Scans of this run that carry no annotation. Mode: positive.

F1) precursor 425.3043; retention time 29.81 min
249.106=1
255.108=2
257.104=5
313.150=43
341.251=1
351.222=2
369.225=100
397.300=2
407.309=6
425.308=3

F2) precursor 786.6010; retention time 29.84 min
184.010=84
184.841=3
504.424=3
520.382=4
522.356=26
601.553=23
632.602=9
645.540=6
768.596=100
769.532=7

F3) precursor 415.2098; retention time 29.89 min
119.053=100
126.992=6
133.033=4
171.093=48
172.078=6
270.262=97
271.234=21
277.066=6
295.090=24
397.293=6

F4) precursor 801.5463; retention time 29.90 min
184.030=21
203.095=7
219.157=100
580.416=7
620.462=7
621.462=5
728.412=9
782.626=11
783.643=20
784.536=33

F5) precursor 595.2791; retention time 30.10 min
183.964=4
239.181=30
321.961=26
483.339=4
509.419=5
538.435=3
539.309=37
576.581=7
577.628=34
578.279=100

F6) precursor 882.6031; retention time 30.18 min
283.011=24
621.549=11
622.512=83
623.589=11
627.581=21
683.646=16
795.520=20
846.548=12
864.561=100
865.650=16

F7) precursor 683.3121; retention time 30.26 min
309.235=7
503.567=6
548.427=8
549.441=30
609.439=5
624.435=44
627.438=20
664.810=5
665.512=37
666.327=100

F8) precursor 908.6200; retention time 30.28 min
282.978=24
626.419=9
647.560=8
648.611=100
649.658=7
650.631=11
848.598=5
879.637=10
890.521=49
891.555=18

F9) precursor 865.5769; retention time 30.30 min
491.495=7
605.594=5
654.642=11
679.572=8
680.582=100
767.671=5
778.587=11
805.532=5
847.596=36
848.691=11

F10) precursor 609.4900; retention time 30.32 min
237.058=1
281.130=2
298.273=100
299.275=34
337.185=5
338.172=2
371.046=2
553.344=9
590.509=18
591.508=18

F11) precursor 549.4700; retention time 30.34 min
219.136=5
220.131=2
270.253=21
271.250=15
305.176=2
306.180=1
437.256=10
493.264=100
493.895=4
531.469=2

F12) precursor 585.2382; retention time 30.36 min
211.115=21
269.200=1
297.230=2
298.245=3
299.258=2
339.981=13
374.245=2
529.380=6
566.535=7
568.119=100

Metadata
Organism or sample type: Homo sapiens
Acquired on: LTQ Orbitrap Velos
Preparation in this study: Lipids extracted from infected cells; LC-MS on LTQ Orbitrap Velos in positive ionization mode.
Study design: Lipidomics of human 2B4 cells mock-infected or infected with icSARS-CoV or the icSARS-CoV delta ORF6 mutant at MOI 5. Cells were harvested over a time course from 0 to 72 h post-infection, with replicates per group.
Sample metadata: strain: 2B4; material: cells; dose: MOI 5; time: 60 h post-infection; method: lipidomics, positive ionization, LTQ Orbitrap Velos; treatment: mock infection
Dataset: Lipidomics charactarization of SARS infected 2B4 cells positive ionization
